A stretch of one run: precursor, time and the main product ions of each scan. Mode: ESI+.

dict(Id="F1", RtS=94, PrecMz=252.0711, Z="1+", mass_to_charge=[229.0546, 227.0788, 213.0153, 193.0854, 187.0081, 167.9550, 159.0512, 144.9612, 126.9505, 116.9662, 104.1070, 98.9557, 86.0961, 84.0811, 80.9451], y=[225, 40, 42, 41, 310, 38, 41, 999, 126, 587, 71, 72, 42, 40, 79])

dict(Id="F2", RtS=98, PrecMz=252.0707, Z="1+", mass_to_charge=[229.0539, 187.0077, 153.0863, 148.9772, 144.9609, 126.9508, 116.9662, 98.9554, 80.9450], y=[242, 268, 51, 95, 999, 81, 716, 90, 91])

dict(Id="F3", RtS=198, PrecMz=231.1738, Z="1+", mass_to_charge=[231.1728, 185.1670, 118.0877, 86.0974, 72.0816], y=[101, 28, 26, 999, 143])

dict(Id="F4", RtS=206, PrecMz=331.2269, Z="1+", mass_to_charge=[331.2264, 320.9564, 310.7440, 268.1945, 130.0878, 115.0887, 98.9858, 86.0974, 84.0818, 70.0659], y=[550, 25, 25, 131, 361, 34, 28, 36, 999, 28])

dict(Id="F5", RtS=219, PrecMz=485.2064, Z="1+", mass_to_charge=[485.2045, 418.7079, 265.2604, 260.2786, 101.9862, 86.0973, 85.9091, 84.0818, 77.0678, 72.0815, 70.0660], y=[999, 70, 72, 77, 69, 125, 59, 118, 59, 102, 118])

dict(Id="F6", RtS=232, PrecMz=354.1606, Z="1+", mass_to_charge=[354.1599, 310.1916, 248.1168, 230.1060, 222.0722, 215.0829, 207.7602, 107.0504, 79.0550, 67.0552, 64.0652, 50.0473], y=[999, 31, 875, 697, 33, 79, 29, 391, 34, 27, 29, 24])

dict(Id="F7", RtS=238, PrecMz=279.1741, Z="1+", mass_to_charge=[279.1732, 233.1673, 219.0594, 201.0487, 149.0250, 132.1035, 120.0822, 103.0554, 86.0973], y=[75, 34, 68, 53, 108, 31, 999, 43, 81])

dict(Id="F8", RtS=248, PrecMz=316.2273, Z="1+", mass_to_charge=[316.2276, 203.1419, 185.1305, 157.1354, 132.1036, 86.0974, 69.0707], y=[21, 73, 321, 460, 63, 999, 49])

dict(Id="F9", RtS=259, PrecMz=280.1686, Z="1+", mass_to_charge=[245.1411, 235.1102, 217.0996, 191.0835, 189.1044, 173.0730, 161.1092, 150.0284, 149.0251, 147.0934], y=[32, 999, 266, 262, 61, 39, 32, 28, 29, 106])

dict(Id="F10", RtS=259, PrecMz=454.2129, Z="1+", mass_to_charge=[419.1745, 401.1632, 389.1628, 327.1260, 326.1187, 325.1111, 315.1261, 312.1025, 311.0949, 297.0797, 295.0994, 280.0761, 252.0800, 251.0724, 224.0861, 223.0781, 167.0720, 161.0613], y=[302, 558, 85, 999, 226, 72, 218, 341, 82, 116, 451, 81, 107, 132, 100, 105, 82, 126])

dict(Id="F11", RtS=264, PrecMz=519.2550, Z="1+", mass_to_charge=[519.2545, 382.1682, 366.1735, 288.1257, 276.1266, 272.1308, 260.1305, 257.1072, 254.1192, 212.1095, 200.1089, 154.0879, 138.0929, 136.0773, 123.0455, 120.0824, 107.0503, 94.0661], y=[181, 255, 50, 70, 31, 999, 47, 26, 72, 55, 32, 119, 243, 117, 143, 53, 168, 36])

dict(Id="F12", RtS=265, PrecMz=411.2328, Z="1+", mass_to_charge=[411.2323, 305.1890, 274.1464, 180.1039, 168.1038, 162.0930, 138.0929, 121.0899, 120.0820, 108.0820, 107.0503], y=[52, 90, 137, 999, 49, 35, 213, 22, 43, 37, 138])

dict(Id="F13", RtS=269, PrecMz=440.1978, mass_to_charge=[417.0202, 375.9906, 357.9814, 309.1001, 165.0565, 147.0457, 123.0454, 119.0506, 97.0295, 91.0552], y=[59, 21, 26, 181, 25, 999, 36, 110, 51, 24])

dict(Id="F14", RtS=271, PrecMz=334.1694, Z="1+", mass_to_charge=[299.1293, 281.1201, 263.1096, 239.1090, 205.0881, 187.0774, 179.0720, 161.0614, 159.0821, 145.0665, 133.0663, 107.0504, 105.0712], y=[25, 999, 123, 51, 114, 154, 57, 119, 35, 209, 573, 490, 56])

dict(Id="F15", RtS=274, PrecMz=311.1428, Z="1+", mass_to_charge=[311.1425, 294.1156, 248.1099, 236.1093, 234.0937, 222.0939, 206.0989, 205.0995, 200.0724, 188.0726, 170.0619, 158.0624, 154.0668, 146.0618, 144.0826, 130.0667, 107.0504, 79.0550], y=[73, 675, 73, 32, 293, 41, 115, 31, 78, 101, 42, 48, 39, 73, 43, 999, 420, 39])

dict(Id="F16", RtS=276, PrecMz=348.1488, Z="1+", mass_to_charge=[313.1100, 295.1544, 295.0996, 285.1147, 277.0886, 267.1042, 249.0936, 225.0934, 221.0984, 210.0699, 207.0829, 179.0877, 173.0619, 145.0663, 136.0632, 123.0453, 109.0661, 107.0504], y=[183, 24, 999, 34, 63, 392, 201, 129, 153, 26, 48, 25, 28, 25, 55, 57, 30, 91])

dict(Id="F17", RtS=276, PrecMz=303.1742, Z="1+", mass_to_charge=[303.1736, 180.1039, 153.0202, 138.0932, 137.0613, 134.0982, 124.0772, 121.0900, 120.0820, 96.0818], y=[105, 999, 31, 72, 28, 23, 309, 53, 74, 72])

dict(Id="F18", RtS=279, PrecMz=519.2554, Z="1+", mass_to_charge=[519.2527, 395.2002, 382.1690, 364.1585, 288.1260, 276.1242, 272.1313, 271.1230, 270.1150, 226.1247, 212.1093, 179.0959, 154.0880, 138.0930, 134.0977, 123.0456, 120.0820, 107.0503], y=[182, 316, 436, 125, 999, 56, 426, 146, 89, 74, 93, 83, 72, 463, 59, 157, 147, 270])

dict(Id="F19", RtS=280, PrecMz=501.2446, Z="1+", mass_to_charge=[501.2436, 395.1996, 366.1735, 272.1309, 260.1310, 257.1071, 254.1199, 226.1251, 212.1092, 200.1089, 154.0881, 136.0773, 120.0822, 107.0504, 94.0662], y=[136, 42, 189, 999, 52, 31, 64, 60, 43, 26, 52, 131, 30, 214, 20])

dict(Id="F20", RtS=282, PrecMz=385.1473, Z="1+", mass_to_charge=[303.1736, 180.1039, 162.0933, 138.0931, 124.0771, 121.0898, 120.0820, 84.0818], y=[398, 999, 23, 73, 250, 30, 51, 27])

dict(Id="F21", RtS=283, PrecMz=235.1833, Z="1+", mass_to_charge=[235.1835, 129.0131, 107.0504, 86.0974, 58.0660], y=[236, 52, 134, 999, 45])

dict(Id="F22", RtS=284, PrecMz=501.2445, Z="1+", mass_to_charge=[501.2455, 410.2607, 395.2000, 366.1734, 272.1311, 260.1304, 257.1072, 254.1205, 226.1250, 212.1089, 200.1086, 154.0878, 136.0774, 120.0820, 107.0504, 94.0661, 93.0709, 79.0551], y=[87, 22, 33, 247, 999, 82, 40, 65, 41, 43, 32, 54, 246, 44, 310, 28, 22, 26])

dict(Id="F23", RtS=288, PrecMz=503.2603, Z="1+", mass_to_charge=[503.2594, 397.2160, 366.1736, 272.1309, 260.1309, 257.1072, 254.1202, 212.1093, 200.1093, 166.0882, 154.0880, 138.0929, 136.0774, 120.0821, 107.0503, 94.0662], y=[140, 28, 303, 999, 79, 26, 77, 47, 40, 24, 80, 266, 20, 24, 284, 39])

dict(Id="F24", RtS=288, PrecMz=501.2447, mass_to_charge=[501.2446, 366.1735, 306.1517, 272.1310, 260.1309, 257.1083, 254.1202, 242.1198, 212.1087, 200.1088, 154.0881, 136.0773, 120.0820, 107.0503, 94.0664, 93.0709, 91.0552, 79.0551], y=[114, 565, 27, 999, 137, 28, 70, 25, 47, 63, 151, 561, 39, 437, 68, 28, 27, 34])

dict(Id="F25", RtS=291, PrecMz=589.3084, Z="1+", mass_to_charge=[589.3077, 466.2367, 465.2297, 464.2199, 344.1736, 343.1685, 299.3537, 283.1469, 269.1322, 225.1411, 211.1253, 210.1182, 180.1038, 164.0723, 136.0771], y=[384, 45, 35, 27, 25, 999, 22, 47, 26, 60, 61, 22, 47, 185, 168])

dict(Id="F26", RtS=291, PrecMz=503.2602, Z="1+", mass_to_charge=[503.2592, 397.2176, 366.1737, 272.1309, 260.1307, 257.1074, 254.1203, 212.1096, 200.1096, 179.0961, 166.0882, 154.0879, 138.0930, 136.0771, 120.0823, 107.0504, 94.0663, 79.0550], y=[166, 36, 386, 999, 101, 20, 82, 39, 46, 23, 22, 101, 405, 22, 23, 320, 52, 22])

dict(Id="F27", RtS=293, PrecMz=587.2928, mass_to_charge=[587.2924, 465.2294, 464.2215, 343.1686, 283.1467, 269.1314, 265.1366, 225.1407, 211.1252, 210.1171, 180.1042, 164.0725, 136.0773, 86.0973], y=[410, 70, 78, 999, 31, 30, 24, 27, 58, 31, 35, 169, 160, 58])

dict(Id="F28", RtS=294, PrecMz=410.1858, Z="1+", mass_to_charge=[213.0934, 119.0505, 107.0504, 91.0552, 79.0551], y=[498, 179, 999, 57, 43])

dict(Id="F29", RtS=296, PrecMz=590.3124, mass_to_charge=[590.3113, 466.2361, 465.2274, 464.2249, 344.1717, 343.1686, 284.1521, 283.1474, 225.1408, 212.1290, 211.1250, 180.1038, 165.0758, 164.0724, 162.0922, 137.0803, 136.0772, 93.0709], y=[354, 50, 35, 29, 497, 999, 24, 54, 64, 25, 80, 51, 33, 194, 23, 32, 183, 24])

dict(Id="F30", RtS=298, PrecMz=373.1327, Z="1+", mass_to_charge=[267.0900, 107.0504, 105.0348, 95.0504, 79.0551, 69.0343], y=[24, 999, 175, 20, 110, 24])

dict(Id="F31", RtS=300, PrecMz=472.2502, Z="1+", mass_to_charge=[472.2514, 347.1642, 303.1735, 180.1039, 168.0677, 138.0928, 124.0772, 121.0899, 120.0821, 108.0457], y=[105, 240, 246, 999, 68, 74, 108, 32, 40, 68])

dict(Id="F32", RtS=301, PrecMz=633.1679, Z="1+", mass_to_charge=[361.0960, 345.1012, 343.0843, 327.0903, 315.0904, 297.0800, 285.0798, 269.0841, 255.0694, 225.0418, 207.0311, 183.0311, 179.0360, 177.0205, 165.0202, 137.0252, 111.0454, 107.0502], y=[86, 172, 205, 249, 149, 128, 68, 82, 66, 762, 999, 84, 469, 79, 243, 81, 75, 336])

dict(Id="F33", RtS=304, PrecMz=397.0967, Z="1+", mass_to_charge=[397.0947, 277.0373, 273.1321, 273.0782, 272.1287, 189.0206, 183.0306, 165.0203, 153.0200, 147.0457, 125.0247, 119.0867, 113.0246, 105.0714, 97.0296, 93.0713, 71.0138, 68.9978], y=[286, 999, 53, 108, 60, 32, 49, 365, 500, 81, 260, 32, 335, 39, 90, 41, 32, 30])

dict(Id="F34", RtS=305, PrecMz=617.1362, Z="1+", mass_to_charge=[345.0642, 329.0687, 269.0475, 227.0219, 217.0143, 209.0104, 205.0150, 190.9996, 183.0310, 181.0154, 165.0204, 163.0044, 123.0458, 123.0098, 107.0505], y=[275, 398, 21, 43, 26, 999, 22, 694, 57, 21, 94, 291, 27, 22, 156])

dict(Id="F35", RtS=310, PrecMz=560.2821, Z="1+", mass_to_charge=[560.2817, 474.9989, 436.2047, 435.1952, 377.1894, 330.1601, 329.1530, 317.1679, 303.1541, 270.1389, 269.1312, 256.1227, 211.1254, 197.1085, 181.0868, 137.0615, 107.0506, 81.0709], y=[844, 62, 999, 143, 269, 99, 230, 124, 69, 116, 277, 84, 169, 95, 69, 573, 59, 110])

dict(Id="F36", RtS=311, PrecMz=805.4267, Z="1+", mass_to_charge=[805.4294, 699.3810, 668.3397, 593.3409, 591.3245, 468.2542, 344.1768, 343.1689, 330.1614, 303.1738, 285.1616, 272.1310, 258.1154, 180.1040, 164.0725, 138.0929, 136.0773, 124.0771], y=[51, 105, 271, 101, 113, 129, 203, 659, 65, 397, 73, 433, 79, 999, 143, 95, 69, 131])

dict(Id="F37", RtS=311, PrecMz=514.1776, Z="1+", mass_to_charge=[315.0897, 255.0675, 193.0518, 135.0456, 126.0234, 123.0455], y=[999, 29, 552, 62, 28, 458])

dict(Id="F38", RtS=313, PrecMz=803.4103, mass_to_charge=[697.3609, 668.3308, 666.3255, 591.3213, 589.3117, 468.2544, 344.1753, 343.1691, 303.1730, 301.1581, 285.1620, 272.1310, 258.1145, 180.1038, 164.0723, 136.0773, 124.0770, 120.0820], y=[143, 196, 122, 96, 188, 151, 247, 911, 317, 280, 84, 460, 130, 999, 191, 89, 106, 90])

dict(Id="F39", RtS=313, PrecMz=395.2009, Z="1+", mass_to_charge=[395.2006, 289.1581, 272.1308, 271.1232, 270.1153, 254.1190, 226.1250, 212.1094, 198.0937, 194.0988, 124.0774, 121.0900, 120.0823, 107.0504, 96.0817, 93.0708, 81.0707, 67.0551], y=[877, 33, 597, 999, 49, 71, 402, 344, 161, 31, 191, 57, 142, 46, 46, 45, 54, 40])

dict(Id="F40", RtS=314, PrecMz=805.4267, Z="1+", mass_to_charge=[805.4233, 699.3813, 668.3401, 593.3408, 591.3239, 468.2542, 344.1763, 343.1688, 303.1735, 285.1629, 272.1308, 271.1472, 258.1151, 180.1039, 164.0723, 138.0929, 136.0773, 124.0771], y=[65, 127, 219, 116, 117, 150, 201, 650, 407, 77, 418, 51, 70, 999, 124, 76, 76, 131])

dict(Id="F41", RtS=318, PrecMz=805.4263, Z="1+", mass_to_charge=[699.3828, 668.3400, 593.3394, 591.3242, 468.2538, 344.1760, 343.1685, 330.1602, 303.1736, 285.1627, 272.1310, 271.1468, 258.1152, 180.1039, 164.0723, 138.0930, 136.0773, 124.0771], y=[127, 235, 108, 94, 139, 191, 591, 51, 437, 77, 417, 61, 78, 999, 131, 82, 76, 136])

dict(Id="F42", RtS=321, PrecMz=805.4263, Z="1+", mass_to_charge=[805.4190, 668.3377, 593.3401, 591.3228, 574.2958, 536.2627, 468.2550, 409.2181, 344.1745, 343.1689, 303.1735, 285.1620, 272.1308, 180.1039, 164.0725, 138.0932, 136.0771, 124.0770], y=[199, 143, 174, 331, 155, 84, 154, 120, 340, 999, 504, 88, 199, 821, 235, 89, 93, 164])

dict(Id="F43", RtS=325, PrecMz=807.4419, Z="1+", mass_to_charge=[807.4380, 701.3970, 595.3562, 593.3395, 470.2671, 469.2594, 468.2532, 345.1799, 344.1757, 343.1690, 305.1891, 303.1736, 285.1632, 272.1309, 181.1072, 180.1040, 164.0726, 124.0770], y=[130, 82, 101, 450, 68, 57, 72, 128, 810, 529, 65, 203, 217, 69, 55, 999, 93, 85])

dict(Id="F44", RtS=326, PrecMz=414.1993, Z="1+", mass_to_charge=[414.1968, 396.1889, 289.1830, 276.1294, 271.1721, 264.1284, 203.1095, 191.1089, 177.0929, 151.0771, 126.0234, 123.1181, 123.0819, 108.0123, 95.0867, 81.0707, 69.0707, 67.0551], y=[49, 23, 120, 47, 66, 51, 26, 173, 47, 999, 279, 30, 105, 23, 90, 46, 58, 33])

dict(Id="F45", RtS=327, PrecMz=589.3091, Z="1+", mass_to_charge=[589.3083, 466.2350, 465.2305, 464.2227, 421.2400, 406.2161, 405.2098, 404.2016, 392.2002, 348.2104, 346.1949, 333.1871, 332.1795, 318.1629, 301.1566, 299.1417, 224.1337, 211.1252], y=[999, 61, 330, 738, 49, 192, 101, 34, 106, 278, 864, 428, 73, 83, 57, 95, 37, 77])

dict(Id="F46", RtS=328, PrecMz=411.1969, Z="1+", mass_to_charge=[393.1837, 291.1733, 286.1106, 273.1627, 268.0995, 226.0886, 224.1095, 198.0937, 192.0676, 166.0881, 148.0773, 121.0299, 106.0663], y=[49, 239, 159, 173, 57, 80, 65, 26, 33, 999, 350, 210, 124])

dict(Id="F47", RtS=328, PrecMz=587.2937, mass_to_charge=[587.2933, 465.2313, 464.2232, 463.2144, 462.2072, 406.2167, 404.2021, 403.1924, 390.1847, 348.2096, 346.1950, 344.1799, 333.1870, 331.1704, 330.1642, 316.1471, 299.1410, 297.1255], y=[999, 290, 504, 145, 407, 183, 81, 77, 100, 180, 707, 353, 257, 209, 141, 137, 93, 101])

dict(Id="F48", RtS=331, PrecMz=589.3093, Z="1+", mass_to_charge=[589.3083, 466.2389, 465.2318, 464.2234, 421.2401, 406.2173, 405.2086, 392.1996, 362.2249, 348.2105, 346.1948, 333.1871, 332.1795, 331.1722, 318.1648, 301.1579, 299.1429, 211.1257], y=[999, 71, 434, 873, 68, 259, 97, 159, 50, 356, 879, 618, 67, 79, 133, 69, 95, 97])

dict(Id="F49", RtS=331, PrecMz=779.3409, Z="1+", mass_to_charge=[591.3245, 508.5989, 468.2546, 466.2393, 457.0020, 438.2136, 344.1751, 343.1687, 303.1741, 301.1586, 299.1450, 285.1620, 283.1466, 225.1409, 211.1254, 180.1039, 164.0724, 136.0770], y=[552, 22, 27, 30, 27, 28, 66, 999, 90, 40, 26, 29, 28, 50, 61, 209, 151, 98])

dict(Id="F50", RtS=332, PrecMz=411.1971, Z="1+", mass_to_charge=[411.1964, 393.1858, 291.1736, 286.1104, 278.2232, 273.1627, 268.0995, 250.0892, 226.0888, 224.1093, 192.0672, 166.0882, 148.0774, 121.0297, 106.0663, 93.0709, 81.0708, 67.0550], y=[44, 32, 197, 181, 20, 181, 62, 21, 75, 47, 39, 999, 319, 191, 132, 20, 21, 20])

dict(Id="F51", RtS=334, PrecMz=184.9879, mass_to_charge=[167.1081, 161.9713, 148.9635, 139.9894, 139.1133, 133.9762, 132.9684, 123.1183, 121.1026, 117.9810, 116.9733, 115.9654, 114.9576, 107.0867, 102.9572, 98.9621, 74.9385, 58.9434], y=[52, 185, 50, 88, 54, 114, 278, 57, 114, 748, 999, 239, 460, 56, 49, 64, 54, 134])

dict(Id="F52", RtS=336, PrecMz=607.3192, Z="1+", mass_to_charge=[291.1734, 273.1625, 166.0882, 148.0774, 106.0663], y=[339, 62, 999, 454, 107])

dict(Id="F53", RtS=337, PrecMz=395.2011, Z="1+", mass_to_charge=[395.2006, 272.1310, 271.1232, 270.1166, 255.0918, 254.1202, 236.1099, 226.1251, 212.1093, 211.1014, 198.0937, 197.0859, 164.0722, 124.0771, 121.0899, 120.0822, 96.0819, 79.0550], y=[880, 600, 999, 48, 39, 82, 31, 467, 337, 40, 202, 36, 31, 235, 39, 164, 62, 36])

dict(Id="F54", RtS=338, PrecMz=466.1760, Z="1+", mass_to_charge=[267.0891, 249.0774, 231.0680, 127.0404, 107.0504, 105.0347, 79.0553, 69.0344, 53.0395], y=[246, 28, 32, 75, 357, 999, 23, 85, 21])

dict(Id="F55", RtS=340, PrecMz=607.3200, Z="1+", mass_to_charge=[607.3185, 291.1734, 273.1628, 166.0882, 148.0774, 106.0663], y=[29, 397, 59, 999, 487, 86])

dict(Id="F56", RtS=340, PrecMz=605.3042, mass_to_charge=[605.3001, 291.1732, 289.1573, 273.1619, 271.1467, 166.0882, 164.0729, 148.0773, 107.0866, 106.0664, 95.0865, 81.0706], y=[56, 192, 236, 40, 44, 999, 41, 516, 20, 93, 32, 24])

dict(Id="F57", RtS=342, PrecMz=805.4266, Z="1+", mass_to_charge=[805.4247, 699.3808, 668.3388, 593.3396, 591.3245, 468.2546, 344.1763, 343.1689, 303.1738, 285.1630, 284.1307, 272.1313, 225.1415, 180.1040, 164.0724, 138.0931, 136.0774, 124.0772], y=[108, 112, 94, 146, 234, 183, 262, 999, 411, 96, 56, 170, 57, 985, 218, 65, 99, 122])

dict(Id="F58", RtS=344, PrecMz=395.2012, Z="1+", mass_to_charge=[395.2005, 272.1310, 271.1231, 270.1154, 255.0907, 254.1201, 236.1092, 226.1250, 212.1093, 211.1011, 198.0935, 197.0854, 133.0902, 132.0823, 124.0772, 121.0900, 120.0822, 107.0505], y=[965, 588, 999, 57, 39, 75, 32, 921, 311, 43, 155, 34, 41, 74, 221, 54, 159, 50])

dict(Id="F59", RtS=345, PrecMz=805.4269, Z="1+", mass_to_charge=[805.4236, 699.3817, 668.3401, 593.3398, 591.3240, 468.2542, 409.2164, 344.1764, 343.1687, 303.1736, 285.1628, 284.1306, 272.1312, 180.1039, 164.0725, 138.0930, 136.0772, 124.0771], y=[121, 133, 105, 148, 235, 199, 58, 268, 999, 433, 119, 56, 192, 916, 190, 73, 90, 134])

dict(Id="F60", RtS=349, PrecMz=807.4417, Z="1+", mass_to_charge=[807.4367, 701.3997, 595.3536, 593.3368, 470.2703, 361.2074, 345.1831, 344.1760, 343.1683, 305.1880, 303.1742, 285.1625, 272.1320, 186.9820, 180.1039, 179.1456, 124.0773], y=[110, 66, 116, 217, 116, 62, 100, 460, 197, 86, 220, 216, 87, 61, 999, 60, 92])

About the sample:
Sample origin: Mus musculus
Instrument: Q Exactive
Study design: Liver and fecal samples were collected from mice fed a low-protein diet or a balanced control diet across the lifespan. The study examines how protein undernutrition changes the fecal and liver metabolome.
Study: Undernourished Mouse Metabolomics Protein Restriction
